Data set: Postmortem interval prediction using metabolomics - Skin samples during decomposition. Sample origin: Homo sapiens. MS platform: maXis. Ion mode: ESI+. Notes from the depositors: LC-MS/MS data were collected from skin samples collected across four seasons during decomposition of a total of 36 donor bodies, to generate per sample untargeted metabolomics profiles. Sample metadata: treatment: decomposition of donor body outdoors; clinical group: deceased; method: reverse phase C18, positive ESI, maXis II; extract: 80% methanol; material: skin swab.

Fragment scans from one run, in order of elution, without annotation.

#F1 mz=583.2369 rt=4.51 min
168.1031 39
183.1092 42
201.1262 145
202.1192 41
267.1549 55
283.1213 50
337.1070 69
343.1504 35
403.1627 60
463.1967 135
464.1967 56
523.1382 48
523.2097 191
524.2122 51
565.3446 36
580.3529 32
581.3662 41
583.2292 999

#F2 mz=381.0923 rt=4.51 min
113.0948 61
197.1169 52
211.0824 48
213.0371 49
217.1486 67
233.0762 132
234.0716 91
240.1537 53
247.0459 57
249.0468 61
291.1928 50
316.1918 52
343.1572 68
363.2050 53
363.2495 71
379.1840 83
379.2176 102
381.0911 999

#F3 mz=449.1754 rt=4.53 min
196.0975 22
217.1005 19
227.1212 22
229.0675 37
233.0803 39
245.1374 52
257.1926 22
259.1519 43
261.1027 56
262.1163 19
285.1821 19
333.0965 69
335.0875 20
360.1414 28
392.1452 21
429.2598 36
447.2321 103
449.1746 999

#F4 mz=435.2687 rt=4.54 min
162.1001 29
167.1331 30
189.0828 38
222.1008 29
223.0635 30
227.1344 68
241.0183 32
249.1461 61
260.1438 32
261.1121 50
262.1717 31
306.1764 30
336.1143 28
337.2131 29
415.2336 33
433.1675 65
433.2325 136
435.2708 999

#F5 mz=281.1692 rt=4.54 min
95.0906 699
105.0352 631
107.0895 640
111.1168 582
137.1089 592
149.0195 699
163.0788 582
171.1422 582
181.1601 738
199.0711 767
211.0700 999
241.2326 640
247.2366 767
255.0501 699
261.1510 640
263.2393 718
265.2585 902
279.1334 611

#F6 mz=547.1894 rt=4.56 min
157.0846 36
233.0788 106
234.0796 30
261.1127 77
269.1649 28
295.1839 26
309.1685 66
309.1965 44
337.1035 999
338.1056 163
339.1031 41
339.1887 31
361.1690 28
363.1965 29
511.2651 27
526.2960 30
545.2690 34
545.3174 63

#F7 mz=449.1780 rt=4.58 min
89.0604 146
105.0302 86
149.0204 617
149.0590 999
193.0867 451
194.0726 95
194.0955 106
203.1280 113
227.1242 115
237.0752 288
241.1388 129
245.1328 90
259.1593 103
281.0927 68
341.1023 162
429.2467 217
447.2422 148
449.1726 509

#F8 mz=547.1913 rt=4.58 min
155.0786 29
179.0977 31
215.0976 30
233.0788 147
234.0680 38
243.0535 31
261.1076 96
307.1916 57
309.2030 60
316.1506 30
335.1920 30
337.1035 999
337.2016 48
338.0466 58
338.1037 126
478.3214 33
489.2420 32
545.2125 37

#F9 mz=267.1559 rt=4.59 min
133.1026 391
171.1083 229
177.1230 175
193.1534 187
195.1448 241
207.1233 175
209.1182 233
213.1362 117
215.0097 221
215.1599 112
225.1433 154
233.1846 187
238.1539 266
251.1104 133
251.1991 999
265.1361 166
265.2785 270

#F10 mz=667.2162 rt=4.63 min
149.1321 41
171.1189 33
183.1066 34
293.1290 48
337.1033 517
338.0717 58
338.1115 95
338.1795 38
339.1114 56
350.1717 68
351.1784 64
351.2084 76
353.0968 999
353.2432 44
354.0959 222
385.1962 36
405.1596 38
611.3781 47

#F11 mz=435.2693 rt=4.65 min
123.0577 47
144.0968 35
179.0789 32
227.1329 44
235.1256 51
249.1305 48
259.1361 42
261.0916 45
261.1131 51
262.1812 35
335.1311 36
357.1135 40
415.2380 34
418.1436 33
419.9556 34
433.2160 73
433.2557 141
435.2684 999

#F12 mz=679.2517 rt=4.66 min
155.1085 25
313.3499 24
337.1020 442
338.1065 142
349.1995 29
353.0964 25
365.1361 999
365.2102 24
365.2338 43
366.1313 165
367.1217 36
367.1559 43
367.2096 45
395.1193 29
415.2126 24
677.3311 26
677.3814 26
679.2549 29

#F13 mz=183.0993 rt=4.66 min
120.9363 168
121.1049 165
122.1052 110
123.1200 148
147.1186 195
159.9368 55
159.9692 273
165.0703 206
165.0918 470
166.0942 93
166.1662 110
180.0114 81
183.1020 999

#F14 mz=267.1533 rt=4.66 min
99.0492 128
99.0832 106
101.0617 98
111.1157 72
121.0978 105
126.0078 80
149.1396 82
155.0118 77
167.1015 84
175.1573 68
191.1071 73
191.1712 70
220.1095 82
231.0819 90
233.1862 69
249.1450 105
249.1911 96
267.1558 999

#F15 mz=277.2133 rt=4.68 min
105.0008 411
123.0781 602
142.1012 821
150.1345 725
163.1149 657
177.1256 561
177.1562 753
178.0701 780
180.1445 411
187.0771 684
189.1268 533
209.0419 657
218.1019 753
233.0494 739
235.2021 739
267.0643 657
275.2568 561
275.2848 999

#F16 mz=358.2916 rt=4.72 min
76.0419 79
95.0711 62
115.0756 35
123.0848 39
127.0877 32
137.0978 42
149.0573 43
163.0497 49
163.0758 195
198.2314 33
223.0969 54
233.0705 33
237.0735 40
293.1811 48
343.1629 40
356.2904 46
356.3161 67
358.2943 999

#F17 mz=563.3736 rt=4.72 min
109.0603 21
227.1302 28
233.0809 35
261.1060 62
309.1707 26
323.1922 22
337.0843 27
337.1014 31
353.1009 125
353.1868 28
354.1079 43
365.1374 26
366.1467 24
373.1805 39
415.2321 23
561.3035 80
561.3384 74
563.3747 999

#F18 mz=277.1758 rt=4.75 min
105.0426 35
106.0357 36
121.0968 35
122.1053 58
140.1125 33
154.0687 44
163.1148 32
179.0601 12
180.1463 28
189.1612 36
215.1658 39
240.0097 38
261.2176 12
266.9688 28
275.1633 27
275.1993 30
275.2635 30
277.1741 999

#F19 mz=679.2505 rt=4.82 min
91.0437 40
175.1190 47
201.1059 36
337.0992 492
337.2318 36
338.1106 125
339.0854 38
349.2035 75
365.0808 137
365.1334 999
366.1331 254
367.2009 39
395.2405 39
407.1433 39
431.2406 38
437.1788 42
677.2422 38
677.3635 60

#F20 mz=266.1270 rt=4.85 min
89.0143 277
89.0256 285
135.0249 285
147.0021 459
153.0819 355
173.0764 480
174.0902 463
209.0045 999
210.0429 277
210.0688 376
219.0482 368
227.0574 298
231.1445 251
237.0684 324
238.0981 407
247.0530 255
257.1040 251
264.2471 251

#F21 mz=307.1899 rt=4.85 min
105.0376 425
113.0284 196
117.0173 178
163.1138 229
165.1265 178
183.1054 211
207.1261 189
218.9756 254
233.2153 211
241.0584 178
247.1470 385
271.1532 225
287.0215 196
289.1769 363
291.0379 189
305.1871 287
305.2453 171
307.1861 999

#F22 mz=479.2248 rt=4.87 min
149.0866 32
169.0523 30
175.1084 32
181.1176 37
186.1481 29
233.0769 999
234.0382 28
234.0768 67
261.1087 40
269.1067 60
269.1382 111
270.1422 67
277.1768 36
305.1286 32
437.2433 28
443.2748 36
477.2507 79
477.3159 54

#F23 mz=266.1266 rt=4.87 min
89.0242 556
89.0535 471
93.0725 490
99.0853 434
105.0351 377
163.0591 980
163.0780 999
164.0781 613
165.0891 481
191.0710 471
209.1244 575
235.0817 424
238.0766 565
243.0024 415
247.1427 556
248.1647 415
249.1277 735
249.1764 481

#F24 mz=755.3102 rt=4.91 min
167.0872 25
195.1124 30
253.1525 43
254.1608 37
313.1562 32
316.0537 18
395.1661 22
455.2053 36
515.2288 36
516.2350 35
575.2412 94
635.2645 94
636.2165 20
636.2730 36
695.2898 209
696.2652 61
753.3138 22
755.3074 999

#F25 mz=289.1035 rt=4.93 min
109.1037 126
113.1033 122
125.1220 120
151.1098 104
173.0712 87
178.0727 79
217.1906 95
243.1120 156
247.1120 120
251.2107 83
252.2106 99
255.1778 53
262.1893 71
269.0932 152
271.1739 150
287.2034 81
287.2352 79
289.1075 999

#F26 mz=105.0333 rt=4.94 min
105.0335 999
105.0671 159

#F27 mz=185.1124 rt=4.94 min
98.1030 82
122.1101 94
124.8967 41
125.0993 107
127.0749 34
129.9785 87
143.1057 80
145.1116 89
168.1323 98
185.1125 999

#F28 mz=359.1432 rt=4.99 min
105.0342 110
110.0484 77
151.0819 83
160.0901 95
163.0355 104
163.0748 703
164.0827 118
170.0765 91
181.1211 74
199.1230 86
203.0585 85
285.0250 81
305.1044 87
339.2083 81
340.1730 78
357.1977 82
357.2520 125
359.1462 999

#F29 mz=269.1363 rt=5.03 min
87.0414 57
97.0638 58
101.0641 95
107.0900 70
109.1017 97
123.1154 68
141.1213 59
152.0847 82
155.0645 75
165.0923 66
177.1238 54
207.1757 59
208.2048 66
245.0712 58
253.1600 61
267.1302 57
267.1579 132
269.1326 999

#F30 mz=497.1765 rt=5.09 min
233.0771 146
234.0783 16
261.1078 84
262.1116 8
277.0701 6
305.0938 9
311.3105 8
321.1720 6
381.0410 6
381.0890 90
382.0990 32
383.0803 9
495.2511 8
495.3311 8
497.1772 999

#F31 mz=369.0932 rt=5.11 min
105.0315 49
147.0512 39
149.0664 126
153.1004 34
173.1011 35
191.0694 54
196.1653 42
214.1638 90
217.0451 814
218.0501 46
247.1462 34
268.0007 48
275.2041 38
305.2264 38
333.2414 34
367.1435 53
367.2110 131
369.0925 999

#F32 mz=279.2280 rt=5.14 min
97.0661 163
101.0641 147
109.0992 97
111.0797 119
149.0987 110
154.0941 103
157.0435 130
163.0643 114
175.1377 101
177.1664 121
191.1062 95
215.1813 125
229.0702 108
261.1819 185
261.2196 176
263.1855 110
277.1690 101
279.2281 999

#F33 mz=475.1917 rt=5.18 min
89.0579 235
99.0197 203
105.0333 349
149.0244 581
163.0333 276
163.0643 950
163.0789 999
164.0855 337
165.0837 296
167.0728 226
205.0865 203
221.1097 244
233.0755 470
237.0811 372
262.0987 192
266.1162 253
299.1293 363
473.2678 293

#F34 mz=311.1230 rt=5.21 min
99.0449 123
123.0869 110
137.0922 133
139.1144 125
163.0796 115
167.1053 155
179.1462 118
189.1147 290
195.1437 143
199.0727 283
199.1655 138
277.2026 158
291.1747 173
291.1879 198
292.1453 213
293.1550 158
295.2203 999
311.1226 709

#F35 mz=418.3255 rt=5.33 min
105.0650 79
164.0208 49
200.0824 52
209.1240 53
219.0863 52
233.0719 65
235.1578 53
257.1242 53
262.1120 46
262.1755 999
263.1829 174
268.1405 58
274.1447 52
279.2113 54
316.1914 56
370.2504 64
371.2289 56
416.2946 92

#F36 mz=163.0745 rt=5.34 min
105.0339 455
145.9617 21
163.0734 999

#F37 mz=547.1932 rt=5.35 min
227.1313 67
233.0777 272
234.0790 63
245.1329 44
249.0699 38
257.1451 38
261.1031 57
335.2154 314
337.1053 999
337.2074 77
337.2401 60
338.1035 144
356.1076 36
361.2006 37
530.3168 47
545.1841 89
545.3013 117
545.3551 68

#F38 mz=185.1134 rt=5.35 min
81.0734 123
109.0583 147
160.9652 83
167.0913 137
167.1100 231
185.1108 999

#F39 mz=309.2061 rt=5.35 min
94.8624 265
121.1010 455
133.0490 298
143.1075 260
151.0699 289
167.1104 398
171.1133 379
193.1174 999
209.1635 298
210.1032 289
224.1593 317
250.1952 322
263.1540 284
283.0174 308
291.1902 999
292.2010 668
293.2073 862
309.2022 862

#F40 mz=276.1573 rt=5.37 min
105.0147 145
105.0316 589
106.0332 129
111.0715 124
121.0931 108
155.0868 132
173.1329 119
178.1354 103
209.0877 222
233.2089 129
235.1625 111
236.1707 119
243.2185 114
247.0908 126
248.2122 111
259.1845 111
274.2005 111
276.1548 999

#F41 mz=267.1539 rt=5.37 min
95.0737 108
111.0846 108
113.0989 95
125.0674 144
153.1335 122
181.0718 149
203.0278 138
205.0807 126
223.2056 108
225.0176 72
239.1424 122
249.1314 88
249.1486 117
251.1909 95
257.9363 108
265.1408 99
265.1897 97
267.1510 999

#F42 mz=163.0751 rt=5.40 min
105.0373 263
106.0243 35
106.0385 90
121.0652 119
148.0863 90
163.0780 999

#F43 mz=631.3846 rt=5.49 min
105.0373 44
149.0586 999
150.0632 127
151.0550 46
163.1464 42
267.1589 38
281.2457 156
299.2496 129
300.2632 60
315.1106 211
316.1199 51
317.1322 39
317.2117 46
317.2610 72
318.2270 57
337.1084 208
338.1040 38
593.3495 38

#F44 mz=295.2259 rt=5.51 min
95.0880 442
129.0332 277
137.1375 228
168.1148 287
168.1435 245
175.1061 221
217.1846 231
219.1763 231
231.1772 228
250.2023 214
259.2022 214
277.1789 343
277.2198 319
278.2261 319
279.2123 435
293.1675 315
293.2079 834
295.2227 999

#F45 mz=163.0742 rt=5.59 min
105.0338 475
163.0750 999

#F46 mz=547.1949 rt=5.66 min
162.0542 31
233.0757 125
253.1168 32
261.1104 36
337.0166 30
337.0997 999
337.2353 56
338.1110 235
338.2418 30
339.1129 59
383.1799 33
419.2327 30
423.1475 30
545.0791 33
545.1735 205
545.2563 36
545.3167 66
545.3538 65

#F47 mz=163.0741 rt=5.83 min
105.0333 375
106.0234 15
106.0391 18
163.0732 999

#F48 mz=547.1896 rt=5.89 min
189.1327 24
227.1331 39
233.0776 136
234.0804 43
253.1371 24
261.1103 71
267.2448 25
307.2112 29
335.2245 28
337.1031 999
338.1068 167
338.2370 26
545.1861 41
545.2644 28
545.3465 51
545.4526 86

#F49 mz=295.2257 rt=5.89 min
97.0865 435
135.1144 435
137.1288 391
142.1186 460
153.1308 396
159.1201 410
183.1370 524
189.1110 420
195.1360 435
195.1735 806
249.2260 386
253.1502 420
259.1980 450
277.2166 999
279.2054 455
279.2286 534
293.2079 900
295.2223 831

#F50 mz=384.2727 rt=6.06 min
93.0640 101
95.0909 135
102.0526 202
121.1015 88
130.0498 909
135.1008 116
148.0571 999
149.0658 120
153.1259 95
250.1597 93
254.1547 111
319.2434 107
337.1844 92
347.2651 99
365.3088 130
367.1719 92
382.1023 109
384.2682 631

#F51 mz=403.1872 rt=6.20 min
105.0346 110
113.1142 74
129.0023 42
152.0197 40
163.0765 999
163.8741 45
164.0799 123
199.1269 33
222.1602 47
239.0226 45
239.1486 35
241.2151 50
283.2532 45
286.1337 28
323.0891 42
343.1458 53
383.2397 54
401.3443 85

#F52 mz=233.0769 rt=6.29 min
102.0249 45
105.0387 54
179.0035 57
196.0574 33
233.0748 999

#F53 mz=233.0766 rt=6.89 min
123.0959 12
151.1484 25
197.1134 24
215.0266 19
233.0747 999

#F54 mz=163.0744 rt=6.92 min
105.0083 99
105.0352 709
163.0717 999

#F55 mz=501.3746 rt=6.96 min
117.0914 47
149.0661 18
191.1423 20
207.0923 20
251.1314 17
261.1168 103
271.1808 18
279.1776 16
291.1968 19
293.1447 19
293.1969 34
343.0352 16
498.1818 26
498.2768 258
499.0933 16
499.2794 108
499.3380 21
501.3728 999

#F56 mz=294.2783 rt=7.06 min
95.0892 161
114.0961 183
125.1019 137
133.0991 147
151.0916 147
156.0932 215
156.1375 134
165.1340 127
179.0770 127
184.1419 127
193.1553 125
238.2107 130
241.1916 125
245.2339 149
263.2338 361
277.1496 134
277.2211 181
294.2790 999

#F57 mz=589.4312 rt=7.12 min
121.0636 267
175.1088 256
185.0613 334
207.1447 260
261.1171 334
280.2378 299
282.2744 307
325.1933 334
337.1065 999
339.1730 311
365.0929 295
365.1367 295
393.3561 307
411.3587 507
412.3546 283
575.4285 279
586.3925 307
587.4284 256

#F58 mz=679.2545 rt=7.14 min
337.1039 436
338.1051 85
365.0386 30
365.1337 999
366.1393 210
367.1400 35
677.4706 148

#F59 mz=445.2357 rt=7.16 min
179.0719 85
195.1000 87
199.1437 57
233.0748 86
251.1793 55
259.0358 96
281.1422 67
315.1013 92
321.1932 60
343.1725 58
357.2094 55
389.1408 54
389.1723 136
393.3330 58
426.3190 63
426.3531 66
429.3557 102
443.3368 999

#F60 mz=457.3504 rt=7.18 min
105.0311 60
111.0814 36
127.1070 40
159.0845 53
169.0979 35
179.0452 39
207.0654 67
245.1647 39
246.1554 34
370.3154 34
383.2131 39
409.3616 35
412.3327 41
421.3486 52
439.0968 47
439.3428 51
455.3269 44
457.3463 999

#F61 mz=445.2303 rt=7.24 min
95.0780 92
125.1379 80
127.1026 65
197.0801 66
209.1369 55
233.0712 119
277.0320 60
334.1172 62
385.3135 66
389.1358 59
389.1750 91
397.3514 54
405.2424 63
407.3161 69
425.3288 103
443.2650 91
443.3303 778
445.2275 999

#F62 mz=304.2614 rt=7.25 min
89.0185 98
93.0677 120
99.0722 127
107.0876 106
121.1032 217
135.1018 89
137.1386 120
139.0753 96
141.0870 96
145.0852 999
146.0733 102
149.1317 107
191.1819 169
207.1371 107
245.2217 153
268.1039 87
287.2183 115
287.2534 126

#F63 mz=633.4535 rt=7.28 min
109.0659 37
127.0788 42
205.0698 36
215.0814 30
229.1069 34
261.1072 45
277.1363 35
304.2460 30
315.0159 26
319.1364 26
337.1086 80
338.1230 28
355.2124 31
407.3352 33
630.2990 47
631.4031 175
631.4423 114
633.4580 999

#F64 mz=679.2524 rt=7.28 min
163.0746 29
243.0950 20
325.2022 22
337.1010 497
338.0594 27
338.1034 137
365.0406 29
365.1328 999
366.1399 267
367.1399 53
514.4297 33
555.1956 27
677.2312 62
677.3972 26
677.4857 88

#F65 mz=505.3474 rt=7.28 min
101.0612 39
211.1475 46
225.1141 39
227.1338 31
227.2478 40
259.1377 29
261.1143 62
289.1931 33
309.1980 36
316.2430 40
336.2123 31
466.3501 44
499.5825 32
502.3077 38
502.3779 190
503.3375 56
503.3852 37
505.3443 999

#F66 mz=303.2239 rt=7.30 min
89.0263 92
100.1039 69
139.1460 70
145.0841 476
191.0906 104
201.1116 55
201.1497 174
219.1526 55
235.1663 39
247.1388 65
262.1737 88
268.1699 43
287.2572 58
301.2514 16
301.2950 58
303.2263 999

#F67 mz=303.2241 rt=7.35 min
89.0202 212
97.1058 81
107.0655 88
145.0535 66
145.0856 314
145.1791 24
146.0581 61
153.0724 57
187.1509 58
191.0893 72
201.1474 99
202.1726 116
247.1527 52
251.2266 58
269.2226 88
287.2396 81
301.1858 72
303.2280 999

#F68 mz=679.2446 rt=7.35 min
183.1915 24
337.1049 399
337.3023 22
338.1069 97
365.1343 999
366.1414 147
367.1340 42
676.5091 26
677.2298 97
677.3879 38
677.4643 50

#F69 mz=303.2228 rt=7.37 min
89.0291 266
107.0738 113
145.0832 999
146.0614 117
167.0799 89
197.2234 132
224.1379 122
234.0479 72
257.1827 163
303.2211 453

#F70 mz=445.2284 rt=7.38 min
97.1063 83
141.0961 75
173.1066 59
177.0250 70
233.0776 180
234.1600 61
270.1280 81
277.0321 66
343.2215 78
385.3524 68
389.1669 125
425.2609 60
425.3521 68
427.3443 73
443.2009 107
443.2647 142
443.3389 989
445.2317 999

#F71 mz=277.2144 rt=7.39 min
127.0907 42
169.0807 130
223.1452 144
261.1686 114
267.0622 175
271.9689 49
277.2126 999

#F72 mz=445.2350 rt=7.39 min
151.1588 57
169.0903 57
178.9869 54
185.1403 56
256.1797 67
256.2130 57
261.1935 75
302.1702 56
315.0923 96
345.1812 62
397.3525 75
403.3298 62
409.3463 69
411.3135 54
427.3617 120
429.3262 57
443.3384 749
445.2310 999

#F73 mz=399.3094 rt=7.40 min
96.0486 457
98.9929 550
99.0310 478
107.0791 485
121.1009 485
145.1318 564
159.0839 421
159.1166 464
163.0786 385
179.1624 421
183.0750 492
217.1994 414
219.1366 364
251.1058 421
379.3149 471
381.3204 385
397.2679 721
397.3269 999

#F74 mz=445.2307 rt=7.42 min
163.1124 74
169.1589 76
175.0843 89
233.0845 134
234.1879 88
251.1612 80
259.0342 145
315.1057 186
343.3015 106
385.3452 103
389.1622 152
425.3267 81
426.3474 86
427.3004 81
428.3004 83
429.3044 94
443.3337 717
445.2323 999
